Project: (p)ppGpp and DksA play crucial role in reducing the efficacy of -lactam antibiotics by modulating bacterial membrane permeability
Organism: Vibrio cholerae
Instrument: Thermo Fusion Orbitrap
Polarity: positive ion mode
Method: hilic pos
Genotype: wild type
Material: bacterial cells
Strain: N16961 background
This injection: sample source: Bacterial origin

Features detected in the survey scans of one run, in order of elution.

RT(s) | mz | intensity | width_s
1035 | 169.122 | 1.2e4 | 238
1035 | 125.060 | 8.0e3 | 226
1035 | 283.225 | 7.6e3 | 110
1035 | 176.093 | 7.4e3 | 23
1035 | 544.512 | 6.0e3 | 30
1037 | 146.081 | 1.3e4 | 451
1037 | 202.056 | 9.6e3 | 61
1040 | 200.023 | 8.1e4 | 542
1040 | 195.123 | 1.4e4 | 16
1040 | 466.149 | 8.2e3 | 45
1040 | 448.117 | 7.0e3 | 18
1042 | 116.053 | 6.3e3 | 51
1042 | 213.149 | 6.0e3 | 14
1044 | 155.082 | 6.3e3 | 30
1045 | 199.169 | 8.8e4 | 373
1045 | 116.986 | 8.1e3 | 147
1045 | 234.917 | 7.0e3 | 112
1045 | 134.060 | 6.4e3 | 73
1049 | 176.093 | 7.3e3 | 20
1051 | 200.173 | 1.5e4 | 218
1051 | 221.154 | 9.6e3 | 199
1053 | 149.023 | 7.8e4 | 671
1053 | 139.075 | 2.2e4 | 343
1054 | 446.119 | 3.0e4 | 249
1054 | 197.154 | 1.2e4 | 293
1054 | 202.107 | 6.1e3 | 80
1056 | 195.123 | 1.4e4 | 14
1056 | 226.159 | 9.6e3 | 201
1058 | 185.154 | 1.2e4 | 314
1058 | 95.086 | 7.5e3 | 140
1058 | 223.169 | 6.2e3 | 27
1058 | 237.185 | 6.0e3 | 18
1060 | 124.039 | 5.2e4 | 638
1060 | 158.997 | 1.5e4 | 282
1060 | 259.213 | 1.4e4 | 87
1061 | 141.164 | 1.7e4 | 746
1061 | 83.086 | 7.8e3 | 723
1061 | 448.117 | 6.5e3 | 21
1061 | 126.091 | 6.4e3 | 110
1061 | 326.851 | 6.3e3 | 101
1063 | 115.088 | 9.5e3 | 147
1063 | 75.092 | 8.1e3 | 131
1065 | 167.107 | 1.2e4 | 226
1067 | 185.117 | 8.9e3 | 492
1067 | 157.086 | 8.4e3 | 231
1067 | 114.076 | 6.0e3 | 27
1069 | 452.322 | 7.2e3 | 160
1070 | 236.113 | 8.2e3 | 302
1070 | 309.247 | 6.5e3 | 41
1070 | 129.127 | 6.5e3 | 62
1070 | 309.227 | 6.5e3 | 83
1070 | 538.163 | 6.2e3 | 35
1072 | 176.093 | 7.7e3 | 30
1072 | 115.098 | 6.1e3 | 50
1074 | 81.070 | 2.0e4 | 320
1076 | 195.123 | 1.6e4 | 11
1076 | 176.023 | 1.3e4 | 350
1076 | 199.133 | 7.4e3 | 112
1076 | 159.102 | 6.7e3 | 126
1079 | 398.644 | 6.0e3 | 41
1081 | 136.076 | 1.3e4 | 410
1081 | 219.018 | 1.3e4 | 187
1081 | 176.093 | 8.7e3 | 35
1081 | 126.055 | 8.6e3 | 291
1081 | 183.138 | 7.2e3 | 304
1083 | 217.107 | 2.5e4 | 682
1083 | 213.185 | 1.1e4 | 126
1083 | 173.117 | 7.6e3 | 195
1084 | 177.007 | 1.8e4 | 236
1084 | 129.091 | 8.4e3 | 202
1084 | 217.180 | 7.3e3 | 96
1084 | 484.076 | 6.3e3 | 32
1084 | 286.776 | 6.2e3 | 32
1086 | 287.222 | 8.3e4 | 385
1086 | 111.081 | 1.3e4 | 204
1086 | 183.102 | 9.5e3 | 243
1088 | 87.044 | 8.5e3 | 409
1088 | 160.046 | 7.4e3 | 334
1088 | 570.680 | 6.3e3 | 20
1090 | 143.107 | 1.9e4 | 268
1090 | 140.115 | 1.9e4 | 242
1090 | 255.232 | 1.7e4 | 261
1090 | 145.134 | 6.2e3 | 84
1090 | 159.958 | 6.1e3 | 21
1092 | 144.066 | 9.4e3 | 289
1093 | 466.140 | 2.4e4 | 249
1093 | 234.243 | 2.1e4 | 197
1093 | 125.096 | 1.5e4 | 252
1093 | 195.123 | 1.5e4 | 34
1093 | 229.143 | 6.9e3 | 73
1093 | 270.810 | 6.9e3 | 34
1095 | 447.117 | 2.4e4 | 201
1095 | 429.089 | 1.1e4 | 108
1099 | 101.060 | 3.0e4 | 622
1099 | 305.252 | 2.6e4 | 286
1099 | 142.035 | 2.0e4 | 467
1099 | 133.086 | 1.8e4 | 265
1099 | 118.069 | 1.6e4 | 273
1099 | 141.091 | 1.1e4 | 210
1099 | 195.977 | 9.5e3 | 121
1099 | 219.174 | 8.4e3 | 155
1100 | 137.133 | 5.3e4 | 330
1100 | 171.138 | 2.3e4 | 249
1100 | 127.075 | 1.1e4 | 199
1100 | 217.216 | 1.1e4 | 163
1100 | 124.059 | 8.2e3 | 393
1100 | 270.885 | 7.1e3 | 114
1102 | 111.117 | 3.0e4 | 318
1102 | 115.075 | 1.6e4 | 378
1102 | 137.071 | 6.1e3 | 92
1104 | 84.045 | 1.2e4 | 291
1104 | 207.174 | 1.1e4 | 201
1104 | 127.050 | 6.4e3 | 41
1106 | 79.021 | 8.5e4 | 305
1106 | 153.127 | 2.8e4 | 307
1106 | 127.112 | 1.0e4 | 169
1106 | 227.201 | 9.3e3 | 353
1106 | 324.712 | 6.3e3 | 105
1108 | 73.065 | 1.8e4 | 298
1108 | 132.066 | 1.4e4 | 495
1108 | 155.107 | 1.3e4 | 122
1108 | 235.190 | 6.6e3 | 227
1109 | 116.017 | 2.7e4 | 520
1109 | 201.149 | 6.2e3 | 39
1113 | 371.101 | 1.4e4 | 149
1113 | 195.088 | 1.1e4 | 300
1113 | 86.097 | 6.2e3 | 119
1113 | 151.975 | 6.2e3 | 41
1115 | 143.082 | 7.9e3 | 254
1115 | 372.746 | 7.7e3 | 55
1115 | 444.405 | 6.3e3 | 39
1115 | 137.065 | 6.1e3 | 16
1116 | 234.134 | 1.2e4 | 222
1116 | 138.136 | 7.9e3 | 140
1118 | 218.034 | 1.6e4 | 289
1118 | 163.039 | 8.6e3 | 227
1118 | 141.005 | 7.0e3 | 62
1118 | 253.216 | 6.0e3 | 27
1120 | 241.216 | 1.4e4 | 334
1120 | 123.117 | 7.6e3 | 194
1120 | 187.133 | 7.2e3 | 176
1120 | 121.101 | 6.3e3 | 89
1124 | 151.112 | 1.0e4 | 265
1125 | 104.071 | 2.0e4 | 488
1127 | 140.002 | 8.8e4 | 43
1127 | 114.066 | 1.2e4 | 515
1127 | 113.060 | 1.1e4 | 257
1127 | 190.107 | 8.1e3 | 66
1127 | 289.141 | 6.4e3 | 67
1129 | 195.123 | 1.5e4 | 25
1129 | 176.093 | 7.6e3 | 28
1129 | 106.086 | 7.5e3 | 99
1131 | 75.055 | 1.6e4 | 456
1131 | 138.919 | 1.0e4 | 242
1131 | 174.113 | 9.2e3 | 364
1132 | 138.055 | 6.6e3 | 348
1132 | 160.097 | 6.4e3 | 234
1134 | 195.123 | 1.6e4 | 9
1134 | 113.071 | 1.1e4 | 197
1134 | 173.092 | 8.5e3 | 359
1136 | 116.071 | 2.4e4 | 730
1136 | 215.164 | 1.0e4 | 245
1136 | 128.107 | 7.6e3 | 304
1136 | 201.026 | 6.0e3 | 20
1138 | 180.159 | 1.8e4 | 735
1138 | 153.091 | 9.5e3 | 185
1138 | 141.066 | 7.6e3 | 238
1138 | 236.831 | 6.2e3 | 14
1140 | 102.055 | 1.1e4 | 284
1140 | 123.085 | 9.3e3 | 307
1140 | 181.122 | 7.4e3 | 92
1140 | 169.086 | 6.0e3 | 85
1141 | 151.097 | 2.2e4 | 746
1141 | 144.102 | 8.3e3 | 718
1141 | 107.086 | 8.1e3 | 44
1141 | 177.112 | 7.2e3 | 261
1141 | 137.046 | 6.4e3 | 44
1141 | 345.087 | 6.2e3 | 37
1143 | 168.123 | 8.5e3 | 359
1143 | 145.134 | 6.5e3 | 69
1143 | 204.123 | 6.4e3 | 51
1143 | 332.811 | 6.1e3 | 39
1145 | 288.225 | 1.7e4 | 295
1145 | 209.154 | 7.7e3 | 391
1145 | 364.733 | 7.2e3 | 87
1145 | 378.681 | 6.6e3 | 44
1147 | 159.113 | 1.6e4 | 615
1147 | 134.081 | 1.5e4 | 53
1147 | 170.118 | 6.8e3 | 128
1148 | 107.070 | 3.2e4 | 726
1150 | 164.136 | 1.3e4 | 693
1150 | 176.093 | 9.6e3 | 21
1150 | 457.272 | 8.5e3 | 117
1150 | 309.247 | 8.4e3 | 41
1150 | 290.277 | 7.0e3 | 64
1150 | 158.081 | 6.6e3 | 153
1152 | 309.227 | 6.5e3 | 46
1154 | 362.715 | 7.1e3 | 21
1155 | 272.222 | 6.6e3 | 18
1155 | 306.264 | 6.3e3 | 28
1157 | 297.217 | 2.8e4 | 517
1157 | 89.060 | 1.5e4 | 741
1157 | 110.060 | 9.6e3 | 620
1157 | 537.166 | 7.7e3 | 83
1157 | 320.840 | 7.0e3 | 66
1157 | 129.066 | 6.5e3 | 48
1157 | 410.720 | 6.3e3 | 48
1159 | 374.827 | 6.7e3 | 44
1159 | 306.243 | 6.7e3 | 171
1161 | 222.113 | 1.0e4 | 92
1161 | 185.092 | 7.0e3 | 51
1163 | 131.082 | 3.1e4 | 750
1163 | 171.102 | 7.7e3 | 85
1163 | 295.227 | 6.0e3 | 11
1164 | 299.258 | 1.9e4 | 12
1164 | 271.227 | 1.4e4 | 250
1164 | 318.843 | 1.3e4 | 78
1164 | 375.079 | 1.3e4 | 9
1164 | 408.723 | 6.1e3 | 117
1166 | 389.095 | 4.2e4 | 9
1166 | 337.214 | 7.5e3 | 7
1166 | 211.169 | 6.9e3 | 247
1168 | 403.111 | 3.6e4 | 9
1168 | 226.180 | 1.6e4 | 44
1168 | 373.121 | 1.4e4 | 7
1168 | 463.028 | 1.4e4 | 7
1168 | 477.043 | 1.1e4 | 7
1168 | 263.249 | 8.5e3 | 156
1168 | 372.830 | 7.0e3 | 57
1168 | 188.958 | 6.5e3 | 21
1170 | 194.118 | 5.7e4 | 762
1170 | 118.094 | 6.6e3 | 46
1171 | 166.086 | 2.1e4 | 130
1173 | 332.162 | 4.5e4 | 12
1173 | 616.463 | 1.9e4 | 9
1173 | 818.359 | 1.7e4 | 7
1173 | 332.280 | 1.0e4 | 7
1173 | 310.201 | 9.3e3 | 12
1173 | 490.265 | 8.4e3 | 34
1175 | 658.510 | 8.5e4 | 9
1175 | 556.442 | 8.5e4 | 9
1175 | 600.468 | 6.5e4 | 9
1175 | 484.254 | 6.4e4 | 11
1175 | 702.536 | 6.0e4 | 9
1175 | 644.494 | 5.1e4 | 9
1175 | 688.521 | 4.1e4 | 9
1175 | 329.005 | 3.0e4 | 12
1175 | 746.563 | 2.8e4 | 9
1175 | 327.008 | 2.8e4 | 14
1175 | 678.479 | 2.4e4 | 7
1175 | 790.588 | 2.3e4 | 11
1175 | 732.547 | 2.3e4 | 9
1175 | 176.093 | 2.2e4 | 44
1175 | 194.154 | 2.1e4 | 14
1175 | 572.437 | 2.0e4 | 7
1175 | 440.358 | 2.0e4 | 9
1175 | 528.411 | 2.0e4 | 7
1175 | 760.578 | 1.6e4 | 9
1175 | 679.439 | 1.5e4 | 7
1175 | 330.264 | 1.3e4 | 9
1175 | 660.490 | 1.3e4 | 7
1175 | 505.183 | 1.3e4 | 9
1175 | 577.371 | 1.2e4 | 9
1175 | 212.165 | 1.2e4 | 18
1175 | 621.397 | 1.0e4 | 11
1175 | 446.239 | 9.2e3 | 7
1175 | 173.082 | 8.7e3 | 14
1175 | 239.149 | 6.9e3 | 147
1177 | 496.421 | 9.3e4 | 9
1177 | 512.416 | 8.6e4 | 9
1177 | 540.447 | 8.3e4 | 9
1177 | 468.390 | 8.0e4 | 7
1177 | 343.296 | 8.0e4 | 9
1177 | 584.473 | 7.7e4 | 9
1177 | 452.395 | 7.2e4 | 9
1177 | 424.363 | 6.5e4 | 7
1177 | 394.353 | 6.0e4 | 9
1177 | 628.500 | 5.1e4 | 7
1177 | 205.086 | 5.0e4 | 11
1177 | 169.134 | 4.6e4 | 32
1177 | 432.238 | 4.6e4 | 9
1177 | 546.400 | 4.0e4 | 9
1177 | 473.265 | 3.6e4 | 9
1177 | 672.526 | 3.6e4 | 7
1177 | 502.374 | 3.5e4 | 7
1177 | 634.453 | 3.5e4 | 7
1177 | 346.277 | 2.8e4 | 7
1177 | 590.427 | 2.7e4 | 9
1177 | 716.552 | 2.7e4 | 7
1177 | 209.165 | 2.5e4 | 11
1177 | 415.212 | 2.5e4 | 11
1177 | 228.196 | 2.4e4 | 9
1177 | 210.185 | 2.3e4 | 11
1177 | 238.180 | 2.2e4 | 12
1177 | 278.175 | 2.1e4 | 11
1177 | 458.348 | 2.1e4 | 7
1177 | 591.387 | 2.0e4 | 7
1177 | 547.361 | 1.9e4 | 9
1177 | 288.253 | 1.6e4 | 11
1177 | 459.309 | 1.6e4 | 7
1177 | 532.385 | 1.6e4 | 7
1177 | 635.413 | 1.5e4 | 7
1177 | 316.285 | 1.4e4 | 9
1177 | 453.168 | 1.4e4 | 7
1177 | 267.172 | 1.4e4 | 7
1177 | 488.358 | 1.3e4 | 7
1177 | 368.220 | 1.0e4 | 12
1177 | 458.384 | 1.0e4 | 9
1177 | 517.350 | 9.7e3 | 7
1177 | 314.269 | 9.3e3 | 16
1177 | 174.078 | 7.2e3 | 27
1177 | 359.988 | 6.4e3 | 18
1179 | 293.175 | 6.4e4 | 11
1179 | 149.060 | 4.9e4 | 9
1179 | 353.079 | 4.9e4 | 9
1179 | 315.123 | 4.7e4 | 9
1179 | 332.149 | 4.5e4 | 9
1179 | 408.369 | 3.8e4 | 9
1179 | 343.154 | 3.6e4 | 9
1179 | 163.075 | 3.4e4 | 9
1179 | 371.327 | 3.2e4 | 9
1179 | 208.170 | 3.2e4 | 11
1179 | 289.274 | 3.0e4 | 758
1179 | 307.190 | 2.9e4 | 12
1179 | 380.337 | 2.7e4 | 9
1179 | 381.110 | 2.3e4 | 7
1179 | 360.181 | 2.2e4 | 12
1179 | 507.228 | 2.1e4 | 7
1179 | 364.342 | 2.0e4 | 11
1179 | 335.014 | 1.8e4 | 7
1179 | 223.097 | 1.8e4 | 12
1179 | 428.337 | 1.7e4 | 9
1179 | 306.300 | 1.6e4 | 20
1179 | 313.143 | 1.6e4 | 7
1179 | 331.131 | 1.2e4 | 7
1179 | 272.258 | 1.2e4 | 14
1179 | 356.316 | 1.1e4 | 16
1179 | 414.322 | 1.1e4 | 7
1179 | 134.071 | 9.2e3 | 50
1179 | 320.316 | 8.5e3 | 25
1180 | 356.352 | 7.7e4 | 14
1180 | 338.342 | 6.8e4 | 16
1180 | 394.308 | 4.8e4 | 16
1180 | 253.980 | 4.2e4 | 12
1180 | 409.272 | 3.6e4 | 16
1180 | 352.321 | 2.7e4 | 11
1180 | 191.104 | 2.1e4 | 39
1180 | 88.022 | 2.0e4 | 9
1180 | 318.206 | 2.0e4 | 9
1180 | 402.956 | 1.8e4 | 11
1180 | 237.196 | 1.7e4 | 11
1180 | 148.025 | 1.6e4 | 9
1180 | 701.005 | 1.6e4 | 7
1180 | 404.956 | 1.5e4 | 9
1180 | 425.305 | 1.5e4 | 12
1180 | 300.290 | 1.4e4 | 7
1180 | 336.326 | 1.1e4 | 11
1180 | 390.277 | 9.0e3 | 9
1180 | 144.982 | 8.2e3 | 39
1180 | 111.067 | 8.0e3 | 99
1182 | 174.160 | 7.9e4 | 178
1182 | 367.238 | 6.5e4 | 11
1182 | 384.347 | 5.6e4 | 14
1182 | 125.107 | 5.5e4 | 18
1182 | 429.240 | 3.7e4 | 14
1182 | 388.342 | 3.5e4 | 12
1182 | 150.113 | 3.2e4 | 128
1182 | 414.405 | 3.2e4 | 16
1182 | 422.303 | 2.6e4 | 16
1182 | 442.400 | 2.2e4 | 14
1182 | 98.071 | 2.2e4 | 64
1182 | 362.974 | 2.1e4 | 11
1182 | 384.772 | 1.6e4 | 11
1182 | 449.337 | 1.2e4 | 14
1182 | 311.164 | 1.1e4 | 12
1182 | 310.310 | 8.9e3 | 12
1182 | 124.087 | 8.0e3 | 122
1182 | 416.374 | 7.0e3 | 7
1182 | 159.092 | 6.8e3 | 9
1182 | 127.087 | 6.1e3 | 25
1184 | 235.123 | 1.2e4 | 7
1184 | 399.347 | 9.2e3 | 12
1184 | 69.045 | 8.5e3 | 128
1184 | 113.082 | 8.4e3 | 53
1184 | 243.183 | 7.4e3 | 7
1184 | 224.107 | 7.2e3 | 11
1184 | 118.065 | 7.0e3 | 18
1184 | 156.138 | 6.9e3 | 39
1186 | 344.266 | 2.0e4 | 43
1186 | 170.154 | 1.5e4 | 30
1186 | 122.097 | 1.4e4 | 28
1186 | 569.364 | 1.2e4 | 21
1186 | 447.347 | 1.1e4 | 21
1186 | 408.723 | 9.3e3 | 68
1186 | 110.071 | 8.8e3 | 121
1186 | 284.295 | 7.9e3 | 156
1186 | 309.247 | 7.3e3 | 46
1186 | 270.829 | 7.2e3 | 34
1186 | 456.632 | 6.2e3 | 11
1186 | 290.277 | 6.1e3 | 14
